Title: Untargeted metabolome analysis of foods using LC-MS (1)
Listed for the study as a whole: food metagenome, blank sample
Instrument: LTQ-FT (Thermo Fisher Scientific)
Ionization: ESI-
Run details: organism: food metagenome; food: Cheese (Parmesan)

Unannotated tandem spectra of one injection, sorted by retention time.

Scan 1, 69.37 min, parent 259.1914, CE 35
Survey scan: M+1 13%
HIGH, above 20% of base peak:
141.081; 213.167; 241.162
MID, 5-20%:
223.148
LOW, below 5%:
171.196; 185.159; 197.183

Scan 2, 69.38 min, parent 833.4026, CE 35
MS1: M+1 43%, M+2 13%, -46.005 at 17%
HIGH, above 20% of base peak:
712.587; 743.725; 787.393; 788.369; 790.776; 816.431
MID, 5-20%:
283.289; 655.223; 719.125; 746.767; 747.661; 772.414; 796.419; 798.311

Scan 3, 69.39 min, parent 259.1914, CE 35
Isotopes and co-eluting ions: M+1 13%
HIGH, above 20% of base peak:
141.078; 142.145; 214.159; 242.170
MID, 5-20%:
172.204; 215.990
LOW, below 5%:
204.865; 213.272

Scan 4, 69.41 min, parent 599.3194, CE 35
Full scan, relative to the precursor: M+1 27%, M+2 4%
HIGH, above 20% of base peak:
241.089; 283.301; 315.071; 419.299
LOW, below 5%:
223.020

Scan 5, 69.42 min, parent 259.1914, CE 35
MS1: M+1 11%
HIGH, above 20% of base peak:
141.109; 213.243; 241.159
MID, 5-20%:
171.116
LOW, below 5%:
185.210; 197.190; 223.168

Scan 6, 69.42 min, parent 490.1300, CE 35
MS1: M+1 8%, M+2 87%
HIGH, above 20% of base peak:
454.209
LOW, below 5%:
228.209; 443.460; 455.289

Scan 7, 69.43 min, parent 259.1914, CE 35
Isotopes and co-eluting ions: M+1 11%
HIGH, above 20% of base peak:
141.141; 142.094; 214.213; 242.164
MID, 5-20%:
172.132; 213.062; 216.203; 224.071
LOW, below 5%:
171.102; 180.133; 204.954

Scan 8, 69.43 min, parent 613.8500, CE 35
HIGH, above 20% of base peak:
330.375; 403.271; 481.387; 485.505; 523.604; 525.880; 530.370; 545.378; 560.086; 576.549; 577.250; 581.474; 587.247; 596.237

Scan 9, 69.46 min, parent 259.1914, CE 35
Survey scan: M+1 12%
HIGH, above 20% of base peak:
141.039; 142.108; 214.178; 242.137
MID, 5-20%:
216.069; 224.238
LOW, below 5%:
172.151; 201.916

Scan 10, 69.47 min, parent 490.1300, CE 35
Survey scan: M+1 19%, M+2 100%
HIGH, above 20% of base peak:
454.212
LOW, below 5%:
228.148

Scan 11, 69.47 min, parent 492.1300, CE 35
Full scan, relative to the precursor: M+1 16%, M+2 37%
HIGH, above 20% of base peak:
454.180; 456.217
MID, 5-20%:
238.036; 455.312
LOW, below 5%:
295.247

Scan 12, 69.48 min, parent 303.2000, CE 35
HIGH, above 20% of base peak:
285.311
LOW, below 5%:
259.226

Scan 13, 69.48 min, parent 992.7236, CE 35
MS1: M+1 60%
HIGH, above 20% of base peak:
423.163; 565.082; 673.305; 710.906; 718.488; 728.932; 752.139; 846.295; 862.682; 883.769; 939.168; 948.319; 954.397; 956.364

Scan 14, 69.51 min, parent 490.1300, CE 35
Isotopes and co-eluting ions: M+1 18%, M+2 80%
HIGH, above 20% of base peak:
454.221
MID, 5-20%:
452.238
LOW, below 5%:
443.377; 446.302

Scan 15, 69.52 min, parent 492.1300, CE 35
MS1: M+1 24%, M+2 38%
HIGH, above 20% of base peak:
454.241; 455.395; 456.305
MID, 5-20%:
453.498
LOW, below 5%:
238.222; 295.155; 445.827; 474.121

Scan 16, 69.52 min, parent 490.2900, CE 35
HIGH, above 20% of base peak:
454.221
MID, 5-20%:
228.135; 455.252
LOW, below 5%:
446.432

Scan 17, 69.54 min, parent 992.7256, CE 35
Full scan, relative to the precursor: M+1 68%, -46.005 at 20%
HIGH, above 20% of base peak:
656.460; 681.955; 781.750; 788.899; 948.338; 954.160; 975.387
MID, 5-20%:
464.341; 478.402; 599.438; 644.596; 873.164; 875.151; 931.916

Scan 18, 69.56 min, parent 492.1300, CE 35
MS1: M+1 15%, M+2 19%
HIGH, above 20% of base peak:
454.199; 456.213
MID, 5-20%:
455.290
LOW, below 5%:
295.360

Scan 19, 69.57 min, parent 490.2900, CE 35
HIGH, above 20% of base peak:
454.193
MID, 5-20%:
455.309
LOW, below 5%:
315.299; 446.385; 452.165

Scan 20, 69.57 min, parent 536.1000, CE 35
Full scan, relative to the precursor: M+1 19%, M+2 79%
HIGH, above 20% of base peak:
498.127; 499.335; 500.209
MID, 5-20%:
260.063; 280.164; 310.221; 311.309; 446.441; 462.301; 464.218; 467.531; 477.311; 506.667
LOW, below 5%:
185.991

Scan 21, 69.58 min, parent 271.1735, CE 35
HIGH, above 20% of base peak:
228.124
MID, 5-20%:
184.126; 254.133
LOW, below 5%:
226.165

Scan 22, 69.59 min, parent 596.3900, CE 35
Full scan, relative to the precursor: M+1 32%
HIGH, above 20% of base peak:
536.466
MID, 5-20%:
534.734; 535.847; 549.858; 552.166; 560.143
LOW, below 5%:
267.163; 500.026; 509.073; 539.306; 558.786; 577.623; 578.738

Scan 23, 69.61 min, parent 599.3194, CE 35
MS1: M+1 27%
HIGH, above 20% of base peak:
241.091; 283.330; 284.329; 315.118; 316.117; 420.296
MID, 5-20%:
242.025; 285.315; 419.348; 421.288
LOW, below 5%:
222.993; 242.991

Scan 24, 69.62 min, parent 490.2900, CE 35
HIGH, above 20% of base peak:
454.270
MID, 5-20%:
163.864; 445.969; 452.316; 455.340
LOW, below 5%:
228.139

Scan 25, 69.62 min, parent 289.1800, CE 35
HIGH, above 20% of base peak:
271.280

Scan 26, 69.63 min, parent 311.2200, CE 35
HIGH, above 20% of base peak:
183.020; 293.225
MID, 5-20%:
171.081; 184.062; 249.180; 267.267; 275.225; 295.297
LOW, below 5%:
197.011; 209.182; 239.085; 263.207; 265.086; 283.916

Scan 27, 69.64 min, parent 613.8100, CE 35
HIGH, above 20% of base peak:
234.974; 269.935; 293.028; 465.346; 521.132; 539.103; 546.257; 566.991; 568.063; 569.349; 577.150; 578.160; 595.071; 596.009

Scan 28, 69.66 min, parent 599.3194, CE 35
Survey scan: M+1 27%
HIGH, above 20% of base peak:
241.069; 283.266; 284.291; 315.133; 420.309
MID, 5-20%:
242.115; 285.358; 316.122; 419.499; 421.279
LOW, below 5%:
222.996; 317.126

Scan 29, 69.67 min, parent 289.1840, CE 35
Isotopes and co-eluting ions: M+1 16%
HIGH, above 20% of base peak:
271.212

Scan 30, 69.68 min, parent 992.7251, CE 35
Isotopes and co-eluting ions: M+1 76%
HIGH, above 20% of base peak:
599.544; 600.514; 822.571; 860.988; 902.514; 912.543; 948.661; 974.561; 975.612
MID, 5-20%:
668.390; 810.178

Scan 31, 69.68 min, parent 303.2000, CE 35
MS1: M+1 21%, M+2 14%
HIGH, above 20% of base peak:
285.201

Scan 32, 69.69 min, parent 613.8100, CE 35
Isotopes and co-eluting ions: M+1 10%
HIGH, above 20% of base peak:
315.924; 329.012; 353.125; 424.050; 447.253; 525.005; 538.817; 546.641; 567.272; 568.988; 576.930; 578.181; 586.042; 596.161

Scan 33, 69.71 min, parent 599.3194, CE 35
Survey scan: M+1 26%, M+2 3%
HIGH, above 20% of base peak:
241.037; 283.347; 315.162; 419.302
MID, 5-20%:
284.330; 420.382

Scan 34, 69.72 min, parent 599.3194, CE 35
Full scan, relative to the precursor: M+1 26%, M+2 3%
HIGH, above 20% of base peak:
241.079; 284.325; 315.069; 419.340; 420.341
MID, 5-20%:
242.038; 285.334; 316.114; 421.399
LOW, below 5%:
243.012; 317.090

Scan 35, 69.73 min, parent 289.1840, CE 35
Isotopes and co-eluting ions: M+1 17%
HIGH, above 20% of base peak:
271.255

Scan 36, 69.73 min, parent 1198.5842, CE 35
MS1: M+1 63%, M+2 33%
HIGH, above 20% of base peak:
822.535; 1033.472; 1179.989; 1180.689
MID, 5-20%:
374.252; 708.589; 733.577; 804.391; 823.558; 989.510
LOW, below 5%:
1015.614; 1136.542

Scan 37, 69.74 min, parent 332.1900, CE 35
HIGH, above 20% of base peak:
180.043
MID, 5-20%:
288.248; 313.363; 314.152
LOW, below 5%:
162.961; 225.988; 289.122; 315.001

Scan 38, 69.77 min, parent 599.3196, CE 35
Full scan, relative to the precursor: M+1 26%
HIGH, above 20% of base peak:
241.072; 315.156; 419.373
MID, 5-20%:
223.112
LOW, below 5%:
333.239; 437.454

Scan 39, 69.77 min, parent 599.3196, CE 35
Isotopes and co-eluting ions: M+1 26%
HIGH, above 20% of base peak:
241.056; 283.333; 315.090; 419.298
MID, 5-20%:
420.391
LOW, below 5%:
222.966

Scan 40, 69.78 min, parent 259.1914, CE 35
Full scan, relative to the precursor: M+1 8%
HIGH, above 20% of base peak:
141.034; 213.215; 241.161
MID, 5-20%:
215.225; 223.194
LOW, below 5%:
101.031; 171.164; 195.220

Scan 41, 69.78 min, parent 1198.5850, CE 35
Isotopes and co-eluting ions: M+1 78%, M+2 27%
HIGH, above 20% of base peak:
1033.542; 1180.494
MID, 5-20%:
733.494; 822.586; 823.554; 989.584
LOW, below 5%:
374.320; 708.424; 804.491; 1081.863; 1136.533

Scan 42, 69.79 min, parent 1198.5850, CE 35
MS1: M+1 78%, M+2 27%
HIGH, above 20% of base peak:
822.565; 823.553; 1033.491; 1180.515; 1181.604
MID, 5-20%:
374.217; 708.555; 733.524; 804.461; 989.503; 990.627; 1034.569; 1136.882
LOW, below 5%:
489.446

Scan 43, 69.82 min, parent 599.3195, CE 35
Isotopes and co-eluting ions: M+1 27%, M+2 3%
HIGH, above 20% of base peak:
241.023; 283.310; 315.156; 419.279
LOW, below 5%:
222.950

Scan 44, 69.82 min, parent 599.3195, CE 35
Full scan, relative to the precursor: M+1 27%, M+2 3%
HIGH, above 20% of base peak:
240.970; 283.316; 315.090; 419.286
MID, 5-20%:
284.298; 420.318
LOW, below 5%:
223.040; 316.155

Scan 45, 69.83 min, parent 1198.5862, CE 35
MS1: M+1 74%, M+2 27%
HIGH, above 20% of base peak:
822.421; 1180.675
MID, 5-20%:
733.483; 804.491; 823.529; 989.555; 1033.484; 1136.651; 1180.036
LOW, below 5%:
374.378; 708.381; 715.402; 903.478

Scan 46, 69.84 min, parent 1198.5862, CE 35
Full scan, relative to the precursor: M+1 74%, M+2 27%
HIGH, above 20% of base peak:
823.479; 1033.416; 1034.544; 1180.530; 1181.623
MID, 5-20%:
374.306; 708.405; 733.341; 804.456; 822.403; 989.454; 990.459
LOW, below 5%:
489.379; 824.372

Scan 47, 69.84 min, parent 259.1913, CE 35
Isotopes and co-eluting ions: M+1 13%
HIGH, above 20% of base peak:
141.093; 213.190; 241.253
MID, 5-20%:
171.188; 215.117; 223.063
LOW, below 5%:
185.188; 199.044; 204.823; 221.063

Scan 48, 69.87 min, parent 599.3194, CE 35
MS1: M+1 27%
HIGH, above 20% of base peak:
241.011; 283.292; 315.144; 419.297

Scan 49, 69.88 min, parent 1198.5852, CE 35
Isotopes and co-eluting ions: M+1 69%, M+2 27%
HIGH, above 20% of base peak:
822.424; 1033.437; 1180.586; 1181.517
MID, 5-20%:
374.237; 489.361; 733.466; 734.432; 804.458; 823.448; 989.515; 990.600; 1034.494; 1137.602

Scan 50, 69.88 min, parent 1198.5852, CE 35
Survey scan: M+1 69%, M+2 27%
HIGH, above 20% of base peak:
823.492; 1034.534; 1181.556; 1182.600
MID, 5-20%:
734.518; 822.487; 824.497; 990.584; 1035.577; 1137.509
LOW, below 5%:
374.098; 490.315; 733.475; 805.505

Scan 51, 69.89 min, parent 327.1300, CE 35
HIGH, above 20% of base peak:
283.194
MID, 5-20%:
309.377
LOW, below 5%:
265.272; 281.248

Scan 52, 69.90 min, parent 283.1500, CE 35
HIGH, above 20% of base peak:
239.137
MID, 5-20%:
181.901; 265.261

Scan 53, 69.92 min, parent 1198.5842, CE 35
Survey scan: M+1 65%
HIGH, above 20% of base peak:
1034.440; 1181.541; 1182.644
MID, 5-20%:
733.359; 734.525; 823.518; 824.433; 990.571; 991.441; 1035.526
LOW, below 5%:
374.424; 375.320; 805.668; 822.385

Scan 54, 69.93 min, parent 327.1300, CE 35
HIGH, above 20% of base peak:
283.149
MID, 5-20%:
265.331; 309.188

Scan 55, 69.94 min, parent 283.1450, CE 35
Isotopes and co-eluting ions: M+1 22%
HIGH, above 20% of base peak:
239.143
MID, 5-20%:
182.139; 265.326
LOW, below 5%:
211.260; 247.039

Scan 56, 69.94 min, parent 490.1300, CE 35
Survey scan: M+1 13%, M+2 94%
HIGH, above 20% of base peak:
454.296
MID, 5-20%:
228.133; 453.678
LOW, below 5%:
242.079; 277.266; 452.114

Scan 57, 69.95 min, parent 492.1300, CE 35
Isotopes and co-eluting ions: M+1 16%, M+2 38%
HIGH, above 20% of base peak:
454.208; 456.316
MID, 5-20%:
295.275; 455.283
LOW, below 5%:
202.945; 453.541

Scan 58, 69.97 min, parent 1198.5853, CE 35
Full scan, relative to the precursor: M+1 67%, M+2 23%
HIGH, above 20% of base peak:
1034.484; 1181.518; 1182.591
MID, 5-20%:
734.414; 822.332; 823.429; 824.459; 990.425; 1137.578
LOW, below 5%:
952.656; 1033.512; 1138.949

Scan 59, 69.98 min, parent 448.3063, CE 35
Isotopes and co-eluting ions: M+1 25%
HIGH, above 20% of base peak:
386.410; 412.277; 413.304; 431.205
MID, 5-20%:
215.243; 265.283; 320.120; 348.136; 387.474; 402.126; 404.352; 405.872; 411.656; 430.138

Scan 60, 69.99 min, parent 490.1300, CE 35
HIGH, above 20% of base peak:
454.226
MID, 5-20%:
228.189; 277.304; 315.145; 451.913
LOW, below 5%:
242.232

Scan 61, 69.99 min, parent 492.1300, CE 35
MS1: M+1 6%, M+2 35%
HIGH, above 20% of base peak:
454.196; 455.162; 456.211
MID, 5-20%:
446.363; 457.212
LOW, below 5%:
295.224

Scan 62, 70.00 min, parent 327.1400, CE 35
HIGH, above 20% of base peak:
283.203; 309.330
MID, 5-20%:
265.293
LOW, below 5%:
267.174

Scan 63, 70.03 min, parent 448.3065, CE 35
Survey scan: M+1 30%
HIGH, above 20% of base peak:
386.322; 404.301; 405.255; 412.173; 413.393; 430.169
MID, 5-20%:
166.066; 328.764; 333.261; 376.134; 402.158; 410.144; 414.166; 418.290

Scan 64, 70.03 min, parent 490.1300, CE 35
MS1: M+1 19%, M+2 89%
HIGH, above 20% of base peak:
454.277
MID, 5-20%:
228.108; 446.201
LOW, below 5%:
443.433; 452.381; 455.193

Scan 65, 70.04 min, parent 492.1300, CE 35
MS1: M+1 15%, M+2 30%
HIGH, above 20% of base peak:
454.321; 455.481; 456.239
LOW, below 5%:
311.219; 475.195

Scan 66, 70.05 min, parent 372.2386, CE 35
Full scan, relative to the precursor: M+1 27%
HIGH, above 20% of base peak:
128.018; 243.176; 354.344
MID, 5-20%:
328.270; 336.089; 353.398; 355.065
LOW, below 5%:
235.900; 317.862; 336.984

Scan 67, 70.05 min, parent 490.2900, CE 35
HIGH, above 20% of base peak:
454.200
MID, 5-20%:
228.137; 455.301
LOW, below 5%:
242.172; 472.240

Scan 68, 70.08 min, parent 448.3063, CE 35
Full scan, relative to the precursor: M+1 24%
HIGH, above 20% of base peak:
386.450; 404.371; 412.196; 413.124; 430.492
MID, 5-20%:
222.041; 288.141; 307.126; 374.036; 376.069; 401.026; 405.033; 410.017; 429.781

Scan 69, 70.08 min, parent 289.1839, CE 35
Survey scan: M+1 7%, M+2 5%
HIGH, above 20% of base peak:
271.180

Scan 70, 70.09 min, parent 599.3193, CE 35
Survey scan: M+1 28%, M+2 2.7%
HIGH, above 20% of base peak:
240.956; 283.288; 284.304; 315.187; 316.069; 420.423
MID, 5-20%:
223.040; 242.065; 285.325; 419.495
LOW, below 5%:
317.013; 333.000

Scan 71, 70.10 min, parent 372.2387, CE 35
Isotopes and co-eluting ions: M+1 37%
HIGH, above 20% of base peak:
128.013; 243.280; 354.297
MID, 5-20%:
285.033; 328.352; 336.206
LOW, below 5%:
197.070; 200.177; 237.265; 261.113; 298.122; 326.317; 333.994; 338.024

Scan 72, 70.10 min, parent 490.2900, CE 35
HIGH, above 20% of base peak:
454.174
MID, 5-20%:
228.152; 452.234; 455.257

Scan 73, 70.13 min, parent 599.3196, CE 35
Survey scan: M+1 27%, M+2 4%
HIGH, above 20% of base peak:
241.152; 242.081; 283.308; 315.084; 316.174; 419.312; 420.290
MID, 5-20%:
243.014; 317.212; 421.457; 438.324
LOW, below 5%:
224.021; 291.310

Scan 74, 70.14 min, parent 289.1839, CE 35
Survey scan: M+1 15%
HIGH, above 20% of base peak:
271.216
LOW, below 5%:
273.218

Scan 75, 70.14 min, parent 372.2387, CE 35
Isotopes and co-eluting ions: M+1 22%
HIGH, above 20% of base peak:
128.003; 243.150; 354.327
MID, 5-20%:
327.118; 336.348; 337.096
LOW, below 5%:
304.135; 314.730; 326.205; 335.055; 353.259

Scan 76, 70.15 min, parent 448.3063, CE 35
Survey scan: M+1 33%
HIGH, above 20% of base peak:
386.360; 403.120; 413.171; 414.344; 431.349
MID, 5-20%:
227.121; 305.205; 359.042; 361.235; 391.066; 405.359; 412.247; 426.996; 432.268

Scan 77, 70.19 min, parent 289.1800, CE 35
HIGH, above 20% of base peak:
271.276

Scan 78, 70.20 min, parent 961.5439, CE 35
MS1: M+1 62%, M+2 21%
HIGH, above 20% of base peak:
619.371; 925.207
MID, 5-20%:
328.344; 405.156; 587.443; 915.477
LOW, below 5%:
655.284

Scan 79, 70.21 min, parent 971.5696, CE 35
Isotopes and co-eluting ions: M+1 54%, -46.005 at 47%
HIGH, above 20% of base peak:
391.349; 600.650; 694.936; 790.240; 884.431; 924.074; 953.470
MID, 5-20%:
855.226; 898.977; 927.634

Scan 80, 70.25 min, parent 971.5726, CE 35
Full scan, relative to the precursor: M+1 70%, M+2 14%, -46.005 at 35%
HIGH, above 20% of base peak:
660.065; 682.128; 752.425; 765.388; 807.456; 819.059; 839.264; 873.093; 883.396; 892.311; 898.890; 925.850; 933.823

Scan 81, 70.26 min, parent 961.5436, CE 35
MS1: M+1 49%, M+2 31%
HIGH, above 20% of base peak:
619.393; 919.424; 925.048; 927.262; 945.857

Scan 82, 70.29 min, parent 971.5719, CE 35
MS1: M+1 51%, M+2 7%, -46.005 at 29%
HIGH, above 20% of base peak:
377.736; 597.166; 624.559; 820.882; 824.715; 827.883; 883.765; 935.186
MID, 5-20%:
944.468; 953.127

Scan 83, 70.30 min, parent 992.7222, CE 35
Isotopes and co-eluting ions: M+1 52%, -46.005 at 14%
HIGH, above 20% of base peak:
623.795; 837.187; 861.953; 876.005; 902.346; 945.964; 946.804; 948.294; 954.459
MID, 5-20%:
556.044; 689.375; 745.671

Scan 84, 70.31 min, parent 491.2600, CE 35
HIGH, above 20% of base peak:
213.110; 454.228; 455.219; 456.289
MID, 5-20%:
239.125; 242.097; 257.144; 445.198; 453.149
LOW, below 5%:
193.194; 210.918; 233.091; 243.197; 447.361

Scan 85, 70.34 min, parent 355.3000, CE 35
HIGH, above 20% of base peak:
145.015; 311.324; 337.216
MID, 5-20%:
261.209; 293.242; 301.314; 307.329; 308.896; 312.116; 317.019; 319.229; 335.338; 339.382
LOW, below 5%:
313.143

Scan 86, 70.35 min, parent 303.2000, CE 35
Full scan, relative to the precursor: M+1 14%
HIGH, above 20% of base peak:
285.308
LOW, below 5%:
287.324

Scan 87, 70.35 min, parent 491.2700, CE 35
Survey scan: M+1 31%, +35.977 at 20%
HIGH, above 20% of base peak:
239.082; 454.288; 455.250; 456.249
MID, 5-20%:
213.163; 257.223; 323.187; 445.319
LOW, below 5%:
194.912; 446.513; 473.166

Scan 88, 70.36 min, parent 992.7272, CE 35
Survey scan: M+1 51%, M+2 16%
HIGH, above 20% of base peak:
910.826; 923.459; 934.208; 954.699

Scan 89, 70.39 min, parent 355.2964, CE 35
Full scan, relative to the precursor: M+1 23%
HIGH, above 20% of base peak:
144.981; 311.388; 337.324
MID, 5-20%:
146.135; 319.159; 338.678
LOW, below 5%:
283.193; 301.344

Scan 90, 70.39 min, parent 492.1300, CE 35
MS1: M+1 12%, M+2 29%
HIGH, above 20% of base peak:
454.330; 455.533; 456.259
MID, 5-20%:
239.140; 257.197
LOW, below 5%:
213.170; 446.078; 457.161

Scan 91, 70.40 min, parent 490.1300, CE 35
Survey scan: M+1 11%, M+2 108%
HIGH, above 20% of base peak:
454.169
MID, 5-20%:
444.311
LOW, below 5%:
242.100; 452.061; 455.192; 472.199
